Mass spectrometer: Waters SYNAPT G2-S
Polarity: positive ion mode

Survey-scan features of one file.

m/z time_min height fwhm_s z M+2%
473.307 8.73 1.2e3 16 - -
561.360 8.73 1.1e3 16 - -
517.335 8.73 8.6e2 25 - -
281.172 8.73 5.5e2 16 - -
132.056 8.73 4.4e2 48 - -
230.245 8.73 2.0e2 36 - -
114.092 8.73 1.8e2 40 - -
277.214 8.79 1.7e3 16 - -
279.194 8.79 1.1e3 32 1 -
138.981 8.79 2.6e2 79 - -
273.184 8.79 1.9e2 23 - -
130.065 8.79 1.9e2 76 - -
165.991 8.87 6.9e2 45 - -
243.118 8.87 3.2e2 28 - -
178.122 8.87 2.9e2 28 - -
559.312 8.93 1.3e3 21 - -
349.235 8.93 5.7e2 57 - -
289.127 8.93 3.8e2 48 - -
353.265 9.01 4.3e2 37 - -
475.301 9.01 3.3e2 17 - -
228.232 9.06 2.3e3 15 - -
291.231 9.06 1.5e3 17 - -
343.222 9.06 9.4e2 33 - -
215.890 9.06 3.8e2 96 - -
550.431 9.12 1.7e3 23 - -
313.213 9.12 1.5e3 28 - -
108.069 9.12 2.7e2 53 - -
363.251 9.20 2.1e3 24 - -
368.424 9.20 1.9e3 13 - -
379.225 9.20 7.6e2 28 - -
315.178 9.20 4.2e2 64 - -
235.205 9.20 4.0e2 116 - -
399.213 9.26 1.5e3 17 - -
174.090 9.26 5.5e2 57 - -
307.187 9.26 2.8e2 28 - -
677.479 9.34 1.8e3 17 - -
557.093 9.34 1.5e3 20 1 45
305.245 9.34 1.3e3 25 - -
242.248 9.34 8.1e2 20 - -
423.270 9.34 5.5e2 37 - -
307.226 9.34 5.4e2 33 - -
176.118 9.34 3.3e2 20 - -
357.239 9.40 1.3e3 17 - -
536.164 9.40 7.9e2 20 - -
622.468 9.40 6.7e2 17 - -
242.847 9.40 6.0e2 61 - -
374.303 9.40 4.8e2 25 - -
107.061 9.40 2.5e2 35 - -
128.954 9.40 2.2e2 33 - -
355.246 9.48 1.0e3 32 - -
255.121 9.48 5.4e2 20 - -
289.124 9.48 4.2e2 32 - -
401.147 9.48 3.9e2 37 - -
664.517 9.48 3.9e2 28 - -
577.245 9.48 3.8e2 57 - -
153.067 9.48 3.6e2 53 - -
362.762 9.48 3.5e2 68 - -
640.818 9.48 3.3e2 61 - -
192.113 9.48 3.3e2 37 - -
333.335 9.48 2.9e2 33 - -
260.818 9.48 2.7e2 20 - -
487.319 9.48 2.4e2 37 - -
343.131 9.54 2.3e3 28 1 -
327.099 9.54 2.0e3 20 - -
427.244 9.54 1.1e3 24 - -
531.387 9.54 1.1e3 25 - -
326.378 9.54 9.1e2 136 - -
236.167 9.54 8.7e2 146 - -
575.410 9.54 7.8e2 24 - -
220.111 9.54 7.7e2 77 - -
319.260 9.54 6.8e2 24 - -
351.250 9.54 6.3e2 25 - -
231.120 9.54 4.9e2 65 - -
303.105 9.54 4.2e2 245 - -
445.167 9.54 4.1e2 236 - -
178.122 9.54 3.7e2 77 - -
160.097 9.54 3.6e2 85 - -
108.081 9.54 3.3e2 37 - -
141.068 9.54 3.0e2 44 - -
665.296 9.54 2.9e2 24 - -
383.276 9.60 2.3e3 28 - -
427.302 9.60 1.8e3 15 - -
166.084 9.60 1.3e3 101 - -
359.105 9.60 1.1e3 28 - -
282.221 9.60 1.1e3 166 - -
339.249 9.60 1.1e3 12 - -
595.345 9.60 9.0e2 20 - -
619.438 9.60 8.9e2 41 - -
148.087 9.60 7.6e2 40 - -
373.234 9.60 7.5e2 33 - -
284.816 9.60 5.6e2 57 - -
343.073 9.60 5.6e2 15 - -
152.022 9.60 5.1e2 88 - -
350.252 9.60 4.5e2 48 - -
515.351 9.60 3.5e2 25 - -
279.157 9.60 2.6e2 57 - -
377.323 9.68 1.5e3 15 - -
413.287 9.68 9.0e2 12 - -
207.110 9.68 7.2e2 116 - -
353.210 9.68 5.8e2 32 - -
623.376 9.68 4.4e2 33 - -
388.850 9.68 4.3e2 85 - -
151.098 9.68 4.0e2 129 - -
495.325 9.68 4.0e2 21 - -
136.049 9.68 3.6e2 248 - -
201.108 9.68 3.6e2 52 - -
362.149 9.68 2.9e2 28 - -
200.863 9.73 1.7e3 93 - -
332.331 9.73 1.2e3 248 - -
471.327 9.73 9.1e2 21 - -
425.286 9.73 9.1e2 17 - -
268.850 9.73 8.9e2 90 - -
164.931 9.73 5.0e2 52 - -
185.889 9.73 4.9e2 68 - -
313.161 9.73 4.5e2 81 - -
621.271 9.73 3.8e2 137 - -
559.378 9.73 3.7e2 28 - -
533.219 9.73 3.5e2 52 - -
489.196 9.73 3.2e2 48 - -
291.156 9.73 2.5e2 64 - -
481.310 9.81 2.0e3 25 - -
257.136 9.81 1.6e3 232 1 -
114.067 9.81 1.5e3 105 - -
609.359 9.81 1.3e3 17 - -
285.203 9.81 6.4e2 250 - -
411.118 9.81 4.4e2 37 - -
381.261 9.81 3.9e2 48 - -
114.092 9.81 3.7e2 73 - -
145.104 9.81 3.1e2 28 - -
166.108 9.81 3.1e2 33 - -
165.048 9.81 2.8e2 45 - -
261.109 9.87 1.5e3 202 - -
250.178 9.87 1.5e3 17 - -
252.876 9.87 1.1e3 68 - -
224.029 9.87 7.8e2 85 - -
285.131 9.87 6.2e2 172 - -
167.080 9.87 4.6e2 81 - -
441.316 9.87 4.5e2 60 - -
404.823 9.87 3.3e2 71 - -
135.092 9.87 2.9e2 25 - -
270.978 9.87 2.8e2 28 - -
172.152 9.87 2.6e2 33 - -
168.114 9.87 2.6e2 36 - -
243.120 9.95 1.1e3 141 - -
216.837 9.95 1.0e3 77 - -
233.078 9.95 9.4e2 245 - -
320.863 9.95 9.2e2 32 - -
189.114 9.95 6.7e2 53 - -
226.159 9.95 5.2e2 93 - -
437.297 9.95 5.2e2 25 - -
194.129 9.95 4.0e2 68 - -
104.071 9.95 4.0e2 72 - -
410.851 9.95 3.9e2 28 - -
802.801 9.95 3.4e2 25 - -
302.081 9.95 3.2e2 43 - -
187.126 10.01 1.2e3 261 - -
213.146 10.01 1.0e3 218 - -
352.809 10.01 6.6e2 24 - -
546.826 10.01 6.3e2 40 - -
245.136 10.01 5.0e2 64 - -
540.800 10.01 4.8e2 43 - -
354.894 10.01 3.7e2 40 - -
561.355 10.01 3.6e2 33 - -
456.838 10.01 3.1e2 81 - -
171.150 10.07 1.8e3 270 - -
247.169 10.07 7.5e2 32 - -
427.208 10.07 5.7e2 33 - -
472.810 10.07 5.6e2 56 - -
488.871 10.07 3.6e2 84 - -
401.140 10.07 3.3e2 23 - -
553.379 10.07 2.8e2 25 - -
719.521 10.15 6.7e2 28 - -
336.837 10.15 6.6e2 76 - -
327.230 10.15 3.9e2 36 - -
443.183 10.15 3.7e2 32 - -
631.113 10.15 3.3e2 28 - -
221.114 10.15 3.2e2 64 - -
377.210 10.15 2.8e2 28 - -
338.342 10.15 2.5e2 15 - -
394.876 10.20 8.1e2 36 - -
258.277 10.20 5.9e2 25 - -
382.316 10.20 4.9e2 105 - -
333.151 10.20 4.9e2 141 - -
556.859 10.20 4.7e2 50 - -
193.132 10.20 4.2e2 230 - -
556.771 10.20 3.6e2 53 - -
703.545 10.20 3.3e2 20 - -
286.952 10.20 3.2e2 40 - -
249.184 10.20 2.6e2 20 - -
471.364 10.28 1.8e3 13 - -
427.338 10.28 9.7e2 16 - -
385.235 10.28 6.6e2 57 - -
350.258 10.28 6.5e2 36 - -
354.284 10.28 4.8e2 60 - -
258.822 10.28 4.0e2 68 - -
449.198 10.28 3.9e2 137 - -
221.074 10.28 3.0e2 32 - -
345.185 10.28 2.1e2 32 - -
301.075 10.34 1.8e3 261 - -
565.385 10.34 1.7e3 13 - -
383.314 10.34 1.6e3 20 - -
361.146 10.34 1.6e3 240 - -
179.064 10.34 1.3e3 253 - -
776.796 10.34 4.1e2 152 - -
151.086 10.34 3.6e2 69 - -
259.152 10.34 3.4e2 65 - -
161.107 10.34 3.3e2 140 - -
232.809 10.34 3.0e2 40 - -
479.333 10.34 2.9e2 40 - -
834.744 10.34 2.9e2 76 - -
666.811 10.34 2.4e2 69 - -
227.955 10.34 1.8e2 51 - -
215.089 10.42 7.9e2 233 - -
650.848 10.42 6.9e2 160 - -
289.126 10.42 6.5e2 160 - -
229.104 10.42 4.6e2 56 - -
488.782 10.42 4.2e2 40 - -
190.134 10.42 3.2e2 41 - -
171.063 10.42 2.6e2 40 - -
284.332 10.42 2.3e2 45 - -
258.279 10.48 7.2e2 133 - -
262.179 10.48 5.1e2 129 - -
781.147 10.48 4.9e2 28 - -
504.845 10.48 4.4e2 96 - -
207.099 10.48 3.5e2 44 - -
152.082 10.48 2.9e2 28 - -
315.178 10.54 1.2e3 221 - -
199.181 10.54 1.1e3 197 - -
758.219 10.54 6.6e2 45 1 -
421.146 10.54 6.0e2 52 - -
136.022 10.54 5.8e2 177 - -
780.150 10.54 5.4e2 43 - -
178.133 10.54 4.4e2 113 - -
335.219 10.54 3.4e2 32 - -
214.153 10.54 3.4e2 23 - -
292.073 10.54 3.1e2 81 - -
438.855 10.54 2.8e2 32 - -
122.072 10.54 2.5e2 116 - -
779.149 10.62 6.7e2 40 - -
164.120 10.62 5.7e2 48 - -
498.901 10.62 5.7e2 85 - -
845.704 10.62 4.4e2 40 - -
262.113 10.62 4.3e2 109 - -
598.833 10.62 4.2e2 65 - -
302.078 10.62 3.8e2 136 - -
304.298 10.62 3.8e2 48 - -
284.824 10.62 3.1e2 73 - -
299.146 10.62 2.7e2 32 - -
128.954 10.62 2.5e2 28 - -
273.094 10.67 1.8e3 253 - -
375.214 10.67 1.5e3 245 - -
245.100 10.67 1.2e3 241 - -
397.327 10.67 9.1e2 16 - -
582.859 10.67 7.9e2 76 - -
187.094 10.67 5.9e2 241 - -
255.120 10.67 5.1e2 173 - -
318.124 10.67 4.1e2 185 - -
157.084 10.67 3.9e2 189 - -
354.894 10.67 3.6e2 51 - -
792.767 10.67 3.2e2 63 - -
216.124 10.67 3.1e2 36 - -
308.205 10.67 3.0e2 28 - -
495.301 10.67 2.7e2 25 - -
125.108 10.75 1.3e3 245 - -
174.128 10.75 1.1e3 253 - -
310.914 10.75 8.4e2 48 - -
180.113 10.75 5.1e2 84 - -
165.139 10.75 4.2e2 53 - -
329.193 10.75 4.1e2 120 - -
343.172 10.75 4.0e2 145 - -
770.848 10.75 4.0e2 125 - -
760.820 10.75 3.0e2 76 - -
120.081 10.75 2.8e2 84 - -
399.248 10.75 2.6e2 100 - -
231.146 10.75 2.5e2 31 - -
185.115 10.81 7.6e2 197 - -
787.583 10.81 5.6e2 48 - -
287.146 10.81 3.7e2 152 - -
190.097 10.81 3.4e2 113 - -
258.139 10.81 3.4e2 125 - -
452.828 10.81 2.6e2 40 - -
691.490 10.89 7.7e2 28 - -
566.887 10.89 6.8e2 112 - -
182.058 10.89 5.0e2 228 - -
420.889 10.89 4.0e2 36 - -
240.004 10.89 3.3e2 76 - -
156.081 10.89 2.4e2 28 - -
214.253 10.89 2.2e2 23 - -
213.110 10.95 1.7e3 228 - -
122.097 10.95 1.6e3 228 - -
259.115 10.95 5.5e2 180 - -
166.135 10.95 3.5e2 49 - -
429.317 10.95 2.8e2 40 - -
126.086 10.95 2.6e2 96 - -
808.743 10.95 2.3e2 28 - -
262.134 10.95 2.2e2 44 - -
426.827 10.95 2.1e2 40 - -
361.247 10.95 1.9e2 40 - -
230.139 11.00 9.7e2 43 - -
405.172 11.00 8.2e2 232 - -
572.831 11.00 5.1e2 147 - -
614.809 11.00 4.5e2 36 - -
656.791 11.00 3.5e2 80 - -
761.564 11.00 3.4e2 36 - -
228.232 11.00 3.1e2 28 - -
692.833 11.00 2.7e2 61 - -
317.120 11.08 2.4e3 257 - -
582.400 11.08 2.3e3 13 - -
367.151 11.08 1.3e3 28 - -
150.977 11.08 5.8e2 92 - -
244.924 11.08 4.9e2 132 - -
283.225 11.08 4.0e2 76 - -
163.123 11.08 3.8e2 73 - -
788.588 11.08 3.0e2 43 - -
677.472 11.08 3.0e2 61 - -
162.114 11.08 3.0e2 28 - -
231.084 11.08 2.8e2 40 - -
206.129 11.08 2.2e2 40 - -
386.841 11.14 2.9e2 33 - -
435.168 11.14 2.9e2 79 - -
380.900 11.14 2.8e2 72 - -
383.126 11.22 9.5e2 25 - -
274.171 11.22 5.6e2 64 - -
313.164 11.22 4.7e2 48 - -
313.235 11.22 4.2e2 188 - -
396.873 11.22 3.5e2 25 - -
360.362 11.22 3.5e2 112 - -
179.118 11.22 3.4e2 225 - -
178.160 11.22 2.8e2 41 - -
316.181 11.22 2.6e2 40 - -
100.076 11.22 2.5e2 64 - -
135.003 11.28 8.3e2 96 - -
216.128 11.28 7.3e2 68 - -
174.082 11.28 7.2e2 260 - -
831.680 11.28 3.3e2 31 - -
287.087 11.28 2.7e2 33 - -
206.191 11.28 2.2e2 53 - -
201.073 11.36 1.4e3 133 - -
152.119 11.36 8.4e2 69 - -
207.111 11.36 6.8e2 112 - -
229.068 11.36 6.1e2 88 - -
280.096 11.36 4.8e2 161 - -
750.781 11.36 4.5e2 140 - -
194.129 11.36 4.3e2 145 - -
174.103 11.36 4.2e2 72 - -
190.133 11.36 3.4e2 28 - -
195.123 11.36 3.3e2 81 - -
135.092 11.36 3.3e2 160 - -
400.217 11.36 3.2e2 33 - -
249.048 11.36 3.0e2 145 - -
143.960 11.36 2.9e2 28 - -
161.018 11.36 2.4e2 23 - -
815.709 11.36 1.8e2 28 - -
611.421 11.41 1.4e3 16 - -
139.098 11.41 5.9e2 68 - -
786.823 11.41 5.8e2 76 - -
225.110 11.41 4.2e2 68 - -
250.869 11.41 4.0e2 68 - -
305.156 11.41 4.0e2 152 - -
118.066 11.41 3.5e2 153 - -
350.265 11.41 3.2e2 68 - -
284.331 11.41 2.9e2 56 - -
489.188 11.41 2.3e2 36 - -
465.173 11.47 3.8e2 137 - -
190.135 11.47 3.3e2 48 - -
156.081 11.47 2.8e2 40 - -
493.121 11.47 2.7e2 31 - -
207.150 11.47 2.6e2 33 - -
126.067 11.47 2.4e2 92 - -
692.834 11.47 2.2e2 20 - -
108.949 11.47 2.2e2 36 - -
420.883 11.55 6.5e2 99 - -
301.144 11.55 3.7e2 20 - -
368.424 11.55 3.4e2 124 - -
733.546 11.55 2.4e2 20 - -
144.927 11.55 2.3e2 56 - -
685.201 11.55 2.1e2 33 - -
139.087 11.61 4.8e2 89 - -
463.877 11.61 3.6e2 25 - -
313.236 11.61 3.6e2 36 - -
533.219 11.61 3.4e2 53 - -
261.146 11.61 2.9e2 115 - -
104.072 11.61 2.7e2 35 - -
121.077 11.61 2.5e2 31 - -
230.248 11.69 1.2e3 225 - -
271.151 11.69 1.0e3 248 - -
136.112 11.69 8.1e2 172 - -
220.112 11.69 6.4e2 140 - -
139.123 11.69 5.6e2 100 - -
359.201 11.69 5.0e2 28 - -
441.108 11.69 4.3e2 48 - -
373.221 11.69 3.9e2 43 - -
114.092 11.69 3.9e2 104 - -
509.097 11.69 3.7e2 31 - -
422.883 11.69 2.3e2 68 - -
191.029 11.69 2.2e2 40 - -
373.120 11.74 1.7e3 41 1 -
640.442 11.74 8.7e2 25 - -
389.096 11.74 6.1e2 44 - -
289.154 11.74 5.3e2 137 - -
